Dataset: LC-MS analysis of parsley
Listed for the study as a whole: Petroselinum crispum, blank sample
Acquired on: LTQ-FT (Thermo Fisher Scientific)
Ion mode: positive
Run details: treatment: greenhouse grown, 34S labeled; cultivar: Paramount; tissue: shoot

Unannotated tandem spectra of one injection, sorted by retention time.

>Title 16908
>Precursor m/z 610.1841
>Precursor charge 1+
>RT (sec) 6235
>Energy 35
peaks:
356.1446: 999
355.0089: 648
267.0078: 165
267.9750: 122
281.0421: 99
282.1109: 71
577.8933: 55
371.9003: 53
221.0644: 50

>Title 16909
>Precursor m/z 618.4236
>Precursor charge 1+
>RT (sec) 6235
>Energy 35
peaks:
600.6837: 999
526.3467: 661
286.1724: 407
560.1785: 320
287.2558: 262
221.1999: 256
582.4503: 222
599.9388: 205
392.4836: 200
414.4276: 159
301.2864: 155
247.1586: 155
268.1781: 149
222.2198: 132
263.1175: 126
194.1942: 125
554.2011: 120
572.4449: 120
601.8560: 118
290.2833: 117
468.2934: 111
366.7040: 103
276.1399: 98
378.3405: 92
544.5566: 91
520.6361: 91
197.1085: 89
346.8440: 88

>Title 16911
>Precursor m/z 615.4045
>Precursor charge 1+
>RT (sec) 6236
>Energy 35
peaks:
523.4236: 999
597.4769: 523
286.2302: 251
377.2542: 227
221.2236: 192
297.1397: 123
285.2834: 104
389.2246: 95
289.2868: 86
579.4897: 83
271.1867: 82
197.2145: 62
207.0598: 58
299.2080: 57
237.2472: 52
191.1164: 52
317.2418: 47
225.2538: 47
405.1848: 47
287.3207: 46
352.2356: 46
439.3773: 44
311.1115: 44
203.1979: 44
313.2946: 43
407.3096: 43

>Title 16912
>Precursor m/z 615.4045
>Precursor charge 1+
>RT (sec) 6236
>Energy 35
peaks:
524.4372: 999
598.3798: 756
523.5240: 449
287.2009: 274
221.1673: 253
286.1527: 245
580.4339: 119
378.4078: 97
390.4475: 95
298.3291: 94
222.1461: 85
299.2446: 79
506.3899: 72
558.4536: 62
297.3339: 62
233.0895: 61
379.3751: 60
430.4218: 60
377.4482: 56
542.4462: 55
285.3210: 55
440.2711: 52
207.2122: 52
313.2223: 50
442.5068: 50
234.1648: 49
237.2471: 49
312.2714: 49

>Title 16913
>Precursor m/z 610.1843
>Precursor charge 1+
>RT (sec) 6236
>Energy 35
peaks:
356.0669: 999
355.0479: 700
266.9180: 187
268.0578: 145
281.0148: 99
282.0873: 79
372.0412: 56
577.9620: 47
221.1376: 46
222.1409: 44

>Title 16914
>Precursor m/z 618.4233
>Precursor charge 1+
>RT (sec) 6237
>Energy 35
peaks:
600.3976: 999
286.2500: 436
287.2961: 398
582.3348: 366
526.5170: 307
222.1857: 175
221.2599: 123
288.0762: 111
392.3425: 109
225.0403: 107
203.0761: 107
443.0397: 93
241.1910: 92
227.1229: 85
181.1610: 84
393.1219: 84
564.2495: 82
437.4620: 81
253.3011: 67
296.1119: 63
503.3190: 63
542.8188: 62
289.2080: 60
312.2709: 59
326.2464: 58
272.8725: 56
380.2762: 56
301.3249: 54

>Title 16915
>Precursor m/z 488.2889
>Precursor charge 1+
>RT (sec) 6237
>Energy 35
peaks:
251.1703: 999
221.0546: 303
338.8705: 142
162.9327: 141
381.0141: 114
147.0133: 57
470.5365: 52
207.1045: 51
219.1192: 48

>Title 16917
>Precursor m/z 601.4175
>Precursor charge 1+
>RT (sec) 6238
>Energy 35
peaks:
509.3832: 999
583.4984: 961
508.4757: 455
565.4011: 203
221.0012: 108
222.2200: 96
443.4044: 86
507.4218: 60
442.3408: 59
365.3096: 58
393.4050: 56
547.5598: 53
391.4551: 53
282.3154: 49
223.2264: 48
527.3382: 48
543.3994: 47
495.5057: 44
210.0607: 44
379.3794: 42
300.2685: 42
287.1929: 42

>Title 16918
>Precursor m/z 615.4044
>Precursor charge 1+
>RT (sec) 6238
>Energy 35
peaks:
523.4232: 999
597.3931: 458
286.1898: 240
221.1121: 170
377.3037: 118
285.2273: 64
579.4631: 63
389.3656: 63
207.2081: 59
297.2195: 52
359.2651: 49
233.1551: 46
299.3128: 45
505.4576: 44
311.3036: 43

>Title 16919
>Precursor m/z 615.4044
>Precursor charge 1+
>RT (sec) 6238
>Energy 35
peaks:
524.3604: 999
598.4430: 621
523.5045: 391
287.2430: 224
286.2110: 218
221.1272: 177
580.5185: 116
597.6686: 101
378.3408: 99
222.1552: 77
207.0762: 74
506.3080: 70
377.2921: 66
390.3132: 66
233.0530: 65
299.2981: 61
408.3464: 52
312.1476: 51
359.1691: 51
225.1374: 50
558.4210: 49
271.1628: 49
208.1548: 48
313.1548: 47
234.2344: 45
300.2113: 45
389.2847: 42
542.5681: 40

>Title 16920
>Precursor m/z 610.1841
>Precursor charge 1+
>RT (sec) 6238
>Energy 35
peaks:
357.1341: 999
355.1580: 600
356.2609: 431
267.1525: 186
269.0126: 133
268.1694: 88
281.0499: 87
283.1556: 63
221.1682: 58
579.0513: 56
373.0168: 48
491.0558: 42
370.9828: 40

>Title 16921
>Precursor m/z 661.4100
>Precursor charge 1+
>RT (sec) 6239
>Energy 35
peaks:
615.4581: 999
437.2139: 290
597.4886: 269
643.5685: 257
382.3406: 230
345.2897: 221
221.1659: 139
247.2502: 134
286.2315: 132
569.3458: 131
411.1584: 129
523.4589: 73
233.1542: 70
389.2758: 59
313.3057: 58
207.2198: 57
315.1956: 55
311.3619: 53
312.2999: 51
579.3469: 49
249.0507: 46
601.3272: 44
363.3712: 41
625.3834: 41
302.2910: 41
287.3383: 41
203.2067: 40

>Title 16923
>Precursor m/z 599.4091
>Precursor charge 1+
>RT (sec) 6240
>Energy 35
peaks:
583.4315: 999
509.3955: 847
508.4384: 451
565.3691: 179
221.0104: 138
222.0287: 112
507.5086: 99
443.4708: 75
209.1860: 68
223.0646: 68
393.4482: 62
366.3684: 58
235.1341: 49
299.2767: 48
379.2971: 48
495.3418: 48
378.1918: 46
300.1533: 45
442.3928: 43

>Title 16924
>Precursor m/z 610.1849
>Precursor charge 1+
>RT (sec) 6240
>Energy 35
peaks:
357.1958: 999
355.0101: 514
356.1143: 408
266.9925: 163
269.0282: 137
283.0709: 95
281.0578: 91
268.0001: 65
578.8791: 60
221.2186: 55
372.9579: 52

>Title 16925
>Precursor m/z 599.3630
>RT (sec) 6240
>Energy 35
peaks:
507.3436: 999
581.4591: 513
221.1512: 149
563.3463: 99
441.3944: 69
391.3619: 64
377.4069: 63
364.3174: 51
415.2551: 49
489.3941: 49
281.2424: 46
493.4182: 44
209.0642: 43
299.1999: 43
203.2100: 42

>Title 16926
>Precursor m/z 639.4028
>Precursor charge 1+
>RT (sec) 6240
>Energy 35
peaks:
581.4266: 999
547.3677: 167
533.4539: 92
489.3380: 54
475.3815: 51
621.3823: 51
441.3444: 41

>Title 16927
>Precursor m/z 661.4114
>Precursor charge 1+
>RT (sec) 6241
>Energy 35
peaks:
615.4271: 999
597.4625: 266
437.4273: 242
411.1870: 224
643.6070: 215
345.2057: 174
382.3386: 172
569.3788: 170
247.2244: 163
221.1727: 150
286.2499: 121
523.3780: 113
642.9579: 101
329.2131: 92
436.7552: 84
313.2174: 83
271.2687: 75
207.1040: 75
261.2209: 72
389.3057: 59
377.3571: 52
302.2606: 50
335.3475: 47
195.1840: 47
229.1371: 46
272.7906: 44
312.1878: 43
293.2709: 42

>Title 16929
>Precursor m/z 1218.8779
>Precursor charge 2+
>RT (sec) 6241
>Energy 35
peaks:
1033.8625: 999
800.4193: 601
957.7654: 550
833.9652: 526
1089.4580: 499
1161.8613: 421
1200.7727: 378
837.6323: 349
1183.0303: 320
590.7892: 275
627.9270: 229
937.0654: 202

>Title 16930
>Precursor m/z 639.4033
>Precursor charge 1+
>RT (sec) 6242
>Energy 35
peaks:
581.3983: 999
547.3607: 187
533.4486: 110
475.3664: 59
621.5091: 57
489.4038: 54
441.2787: 44

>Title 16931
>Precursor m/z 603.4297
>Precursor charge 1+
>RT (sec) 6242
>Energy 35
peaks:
585.4472: 999
511.4966: 594
510.5853: 339
223.1966: 172
545.5772: 144
221.2409: 129
543.4222: 125
286.2026: 106
529.2846: 104
567.4589: 95
299.1875: 89
222.2520: 81
394.2391: 78
421.4246: 72
443.4294: 72
583.5265: 67
415.0665: 65
515.1827: 61
508.8143: 58
232.9839: 58
300.1580: 57
403.4460: 57
366.2805: 56
377.4039: 55
395.4467: 54
401.1967: 54
405.3167: 53
559.3416: 52

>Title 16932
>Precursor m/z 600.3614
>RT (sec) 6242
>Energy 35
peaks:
582.3914: 999
508.3969: 955
507.2690: 407
581.4120: 345
564.4324: 161
221.1067: 138
442.4662: 74
378.3970: 65
222.0882: 64
365.3508: 63
391.2785: 63
392.3387: 63
490.4455: 53
299.3121: 51
287.2905: 50
563.5070: 49
494.4630: 47
237.1888: 46
526.5180: 46
207.1583: 46
377.2971: 46
209.1552: 46
419.3055: 45
208.1273: 43
544.4466: 43

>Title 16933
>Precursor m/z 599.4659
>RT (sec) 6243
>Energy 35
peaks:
507.3364: 999
581.3976: 448
221.0660: 171
563.3906: 74
441.3428: 67
281.2678: 60
377.3370: 59
391.2976: 52
299.2879: 46
364.2632: 42
209.1444: 42

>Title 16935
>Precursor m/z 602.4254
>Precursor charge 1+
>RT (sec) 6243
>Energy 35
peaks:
584.4579: 999
510.4092: 653
509.2766: 487
566.4107: 147
496.2778: 71
222.0831: 70
223.1234: 61
528.3984: 60
582.3809: 58
546.4670: 54
548.3619: 54
379.4132: 53
366.3928: 53
234.2496: 50
301.2628: 49
393.3400: 47
544.3993: 47
220.9954: 46
224.2750: 44
392.3036: 41

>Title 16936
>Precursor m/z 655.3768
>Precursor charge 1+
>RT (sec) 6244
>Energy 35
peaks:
597.4171: 999
563.3135: 353
549.3555: 347
637.4130: 150
595.2435: 66
539.2505: 64
567.3239: 51
353.2964: 42
611.6983: 42

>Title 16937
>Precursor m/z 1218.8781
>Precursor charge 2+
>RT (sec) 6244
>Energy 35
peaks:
1083.8550: 999
907.3783: 827
869.1384: 739
1220.9877: 696
603.0549: 661
1204.6912: 633
923.7568: 491
599.1852: 404
1201.5652: 346
929.0879: 260
1035.9487: 260

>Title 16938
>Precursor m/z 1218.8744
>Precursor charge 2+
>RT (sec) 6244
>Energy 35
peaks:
1200.6211: 999
1183.4346: 947
951.1255: 747
842.6849: 719
907.6371: 718
1129.8175: 676
808.9045: 559
549.4351: 521
700.5729: 519
1201.9788: 362
749.1008: 360
1165.6670: 360

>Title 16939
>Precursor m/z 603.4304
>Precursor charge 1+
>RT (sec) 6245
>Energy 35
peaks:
585.5161: 999
511.5098: 839
510.4984: 309
221.1471: 204
543.3134: 196
287.1788: 154
223.0784: 134
191.0403: 118
443.2178: 114
545.3484: 109
233.1571: 105
281.2888: 104
344.2350: 95
286.2635: 95
364.3173: 86
222.0571: 80
567.6119: 80
421.3994: 79
523.5294: 77
203.1233: 76
305.3157: 76
586.5781: 74
234.2658: 71
380.2680: 71
277.3428: 71
509.0915: 69
514.9418: 68
210.1282: 66

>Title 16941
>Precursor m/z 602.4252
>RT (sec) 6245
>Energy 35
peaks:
584.5129: 999
510.5002: 634
509.4802: 354
566.5240: 128
221.0380: 96
366.4285: 75
222.1502: 72
522.3881: 70
508.4930: 66
546.4003: 65
331.1949: 62
367.2808: 60
444.3976: 59
491.9952: 49
354.1436: 48
375.2168: 48
292.3163: 48
265.1808: 43
380.2466: 41

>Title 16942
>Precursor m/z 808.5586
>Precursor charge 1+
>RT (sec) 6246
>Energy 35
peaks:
583.4805: 999
678.1201: 607
790.3032: 558
748.2520: 525
620.7983: 426
645.8795: 411
717.7361: 402
675.9387: 400
519.4836: 382
673.5623: 366
491.5647: 363
741.9152: 335
662.5123: 334
577.4016: 308
750.5658: 288
531.6694: 276
713.7563: 276
745.1819: 268
307.1718: 258
489.4778: 257
501.3145: 253
622.8423: 252
333.2387: 251
506.5887: 243
636.7617: 224
762.7194: 222
648.3240: 206
759.8315: 200

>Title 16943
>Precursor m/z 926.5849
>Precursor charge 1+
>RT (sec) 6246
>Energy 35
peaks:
867.6896: 999
778.3282: 637
792.5152: 460
431.3589: 400
641.7446: 356
774.2977: 311
825.4811: 297
733.4211: 267
823.2194: 237
620.5858: 223
595.4146: 193
908.7420: 179
734.4666: 163
805.6993: 104

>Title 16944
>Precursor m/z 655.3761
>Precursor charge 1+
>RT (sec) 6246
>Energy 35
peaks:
597.3917: 999
563.3928: 360
549.2752: 254
637.2900: 136

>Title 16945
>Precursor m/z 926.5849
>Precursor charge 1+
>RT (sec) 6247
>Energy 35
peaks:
909.9035: 999
785.4172: 479
793.6175: 459
627.2070: 375
671.6177: 347
519.3218: 310
825.7803: 298
821.9477: 293
597.7336: 281
631.3956: 264
869.3726: 243
661.5488: 242
591.6545: 215
539.2863: 198
839.8328: 182
770.0942: 150

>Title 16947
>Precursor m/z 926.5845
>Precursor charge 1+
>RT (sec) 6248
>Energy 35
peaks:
866.3098: 999
868.6950: 912
907.9456: 726
312.9630: 652
867.7178: 621
741.0505: 619
909.2722: 505

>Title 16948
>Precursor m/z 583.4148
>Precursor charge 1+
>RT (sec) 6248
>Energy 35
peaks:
565.5512: 999
564.9262: 407
275.1540: 220
221.1095: 177
375.3883: 172
403.3208: 170
547.3327: 156
491.4104: 131
509.1763: 88
265.1393: 63
385.4487: 61
527.3734: 59
357.4406: 57
257.2759: 53
203.1478: 51
209.0644: 51
411.3452: 48
279.3242: 46
283.2902: 45
365.2910: 45
247.1708: 44
313.2029: 44
301.2938: 44
293.1516: 43

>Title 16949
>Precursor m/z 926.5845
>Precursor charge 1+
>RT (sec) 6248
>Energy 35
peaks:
586.5842: 999
585.6104: 459
909.7202: 312
568.2260: 242
583.0132: 175
568.8646: 160
865.5527: 160
475.2651: 149
867.3265: 148
827.3904: 140
641.5062: 121
532.5105: 114
507.2404: 110
741.6917: 103
427.3171: 100
792.6790: 90
869.8470: 86
413.3609: 86
679.7662: 82
763.5297: 82
908.7167: 79
573.2969: 75
493.5975: 72
733.8364: 69
631.3751: 66
866.6141: 66
525.3858: 61
694.2606: 59

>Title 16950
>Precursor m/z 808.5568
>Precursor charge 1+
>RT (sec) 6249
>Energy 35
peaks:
583.3747: 999
790.6407: 412
471.3758: 251
748.2219: 250
702.9406: 227
772.9033: 189
509.5578: 127
559.3750: 121
691.7305: 111
743.2609: 107
759.3315: 101
468.3461: 101
618.6377: 97
549.4179: 95
584.9134: 93
387.0697: 88
706.3857: 88
590.4736: 86
338.9579: 83
708.1494: 81
675.2321: 79
728.7141: 79
621.3505: 77
313.1849: 75
613.8035: 75
469.1616: 71
599.2132: 71
492.1060: 71

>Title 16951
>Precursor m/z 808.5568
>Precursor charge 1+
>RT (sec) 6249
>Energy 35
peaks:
645.4943: 999
584.7348: 914
791.4449: 792
511.2856: 788
765.4542: 467
490.9544: 405
709.8009: 404
455.0626: 390
707.8615: 292
677.3734: 269
792.6281: 266
721.3972: 250
735.3517: 232
749.2518: 223
523.2529: 220
774.5764: 218
465.3898: 213
332.9628: 212
763.6718: 200
493.3400: 195
711.3455: 188
583.4308: 167
563.2126: 164
603.3132: 160
610.0197: 150
366.9294: 149
621.8470: 146
391.0980: 144

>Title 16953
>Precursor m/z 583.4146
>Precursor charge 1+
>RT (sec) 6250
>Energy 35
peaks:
565.4120: 999
275.2336: 127
403.3507: 110
221.1754: 106
375.2896: 104
547.4910: 96
491.3632: 64
357.4020: 59
509.3036: 57
527.3150: 46
209.1377: 43
247.1052: 43

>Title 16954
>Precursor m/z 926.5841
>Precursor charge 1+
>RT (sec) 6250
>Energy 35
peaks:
587.3453: 999
830.9869: 784
870.7143: 707
724.5180: 632
751.6696: 531
794.3414: 530
562.3106: 527
854.2614: 476
757.0057: 455
731.4866: 417
569.5161: 368
325.8969: 349
867.5092: 334
911.0806: 319
630.6890: 312
792.7953: 310
896.8463: 299
398.2501: 286
585.7414: 282
862.8582: 281
573.3026: 281
841.0490: 281
882.6437: 281
687.8795: 281
892.3370: 265
650.7661: 264
431.4666: 263
495.6755: 261

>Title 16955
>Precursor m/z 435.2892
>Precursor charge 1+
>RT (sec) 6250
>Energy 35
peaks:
417.3377: 999
347.1578: 342
377.4045: 310
235.1656: 268
375.2889: 199
296.2146: 196
263.0824: 121
317.1927: 113
353.3713: 112
419.8763: 112
292.9318: 104
327.8688: 104
416.6597: 95
404.8999: 94
373.4296: 87
130.9517: 86
320.8949: 80
345.0348: 78
159.0757: 70

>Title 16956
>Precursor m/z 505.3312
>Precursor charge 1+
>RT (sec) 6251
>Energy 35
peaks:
269.2565: 999
487.3655: 982
271.1140: 223
405.2906: 187
370.8247: 185
217.1645: 183
469.3603: 158
149.0298: 157
267.1923: 132
389.3853: 130
445.4668: 124
486.7142: 111
387.2066: 110
253.1129: 97
431.2083: 86
353.2484: 85
283.1827: 72
447.3013: 71
254.2271: 64
393.0656: 63
281.2111: 61
323.3407: 55
335.3343: 52
403.2883: 49
219.1130: 49
265.2799: 48
325.2693: 46
241.0540: 46

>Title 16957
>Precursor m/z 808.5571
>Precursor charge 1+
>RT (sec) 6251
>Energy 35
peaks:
645.5359: 999
455.3583: 456
791.5131: 359
511.3680: 296
667.4315: 166
584.4534: 160
790.8994: 156
751.5481: 151
731.9140: 136
415.2509: 133
495.3226: 131
373.4341: 122
643.7588: 120
607.1462: 120
707.8179: 117
749.5786: 116
380.8690: 106
745.4481: 102
633.2498: 100
767.6196: 99
437.2414: 97
596.9056: 91
502.4369: 91
389.1455: 88
481.3519: 85
603.4932: 84
533.5705: 84
544.3785: 84

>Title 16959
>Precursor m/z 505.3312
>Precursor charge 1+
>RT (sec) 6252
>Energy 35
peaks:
269.1058: 999
487.4445: 860
217.1124: 274
271.2145: 250
148.9525: 200
371.0823: 182
469.2977: 172
486.8264: 156
389.2885: 117
387.3321: 116
253.1503: 89
267.2175: 79
323.2899: 76
405.2242: 73
393.2686: 68
353.1998: 68
283.0683: 60
265.2951: 56
219.1736: 55
281.0999: 51
254.1614: 47
447.2050: 47
215.2209: 46
189.1154: 44
203.0574: 44
431.4742: 41

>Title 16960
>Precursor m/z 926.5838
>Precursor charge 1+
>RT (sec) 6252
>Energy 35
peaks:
586.5268: 999
587.3593: 643
721.2794: 377
870.9647: 333
333.3404: 324
866.7378: 257
628.4073: 243
568.5135: 214
729.4063: 194
772.8010: 190
910.8903: 185
885.7231: 174
419.7094: 173
651.4272: 172
822.3465: 172
531.8094: 164
792.4102: 163
798.2119: 163
347.9431: 153
585.8200: 152
462.3707: 150
869.1887: 141
884.5720: 133
726.4268: 102
503.4697: 102
493.7484: 92
693.4172: 83

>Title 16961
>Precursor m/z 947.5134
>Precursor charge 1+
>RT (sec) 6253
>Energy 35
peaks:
669.2587: 999
697.3588: 329

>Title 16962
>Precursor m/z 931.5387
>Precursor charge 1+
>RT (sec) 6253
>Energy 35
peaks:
653.3649: 999
681.3729: 441

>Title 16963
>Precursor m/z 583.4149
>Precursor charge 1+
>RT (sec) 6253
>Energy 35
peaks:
567.4200: 999
493.3644: 511
566.3676: 372
511.4247: 226
475.4180: 216
321.3600: 135
549.5399: 91
501.4769: 77
529.4070: 73
309.2430: 73
461.3318: 70
515.3972: 63
487.5679: 63
337.3654: 63
335.2683: 59
473.4471: 57
489.4111: 57
355.3730: 54
447.5366: 43
295.1553: 41
383.4114: 41

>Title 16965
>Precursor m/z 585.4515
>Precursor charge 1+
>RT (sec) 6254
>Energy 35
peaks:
567.4673: 999
493.4150: 502
566.5756: 449
511.5114: 256
475.3848: 229
321.3776: 105
549.4550: 94
461.3412: 91
473.3740: 80
501.3878: 77
529.4577: 69
515.5095: 68
487.4147: 67
309.2449: 65
337.3005: 56
335.2292: 53
489.4383: 49
447.4610: 49
429.3828: 47
351.4044: 45
395.4373: 43
355.1872: 42
239.0859: 41
377.4262: 41
327.3709: 40
443.4243: 40

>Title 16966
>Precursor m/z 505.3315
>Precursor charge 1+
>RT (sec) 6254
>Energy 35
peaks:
488.2873: 999
270.1242: 512
269.2078: 481
271.2662: 194
470.3224: 184
217.2762: 168
371.8638: 162
218.1132: 149
149.0128: 133
272.2303: 132
268.2573: 121
388.3747: 91
406.3335: 89
394.3268: 85
254.1716: 62
354.1269: 59
390.2362: 57
432.3264: 55
370.6957: 55
324.2886: 47
219.1524: 47
255.1451: 43
389.2539: 42

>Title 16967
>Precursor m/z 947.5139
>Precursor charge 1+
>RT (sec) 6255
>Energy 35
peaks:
669.3697: 999
697.3589: 313

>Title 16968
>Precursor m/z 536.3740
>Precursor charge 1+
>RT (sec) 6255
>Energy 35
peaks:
505.0092: 999
487.3909: 142
517.6888: 138
448.2585: 108
165.1366: 89
518.5320: 87
469.3959: 86
476.3280: 86
283.2891: 68
491.3000: 66
296.3332: 61
341.1310: 60
207.0491: 59
501.1802: 49
209.0274: 47
337.4103: 41
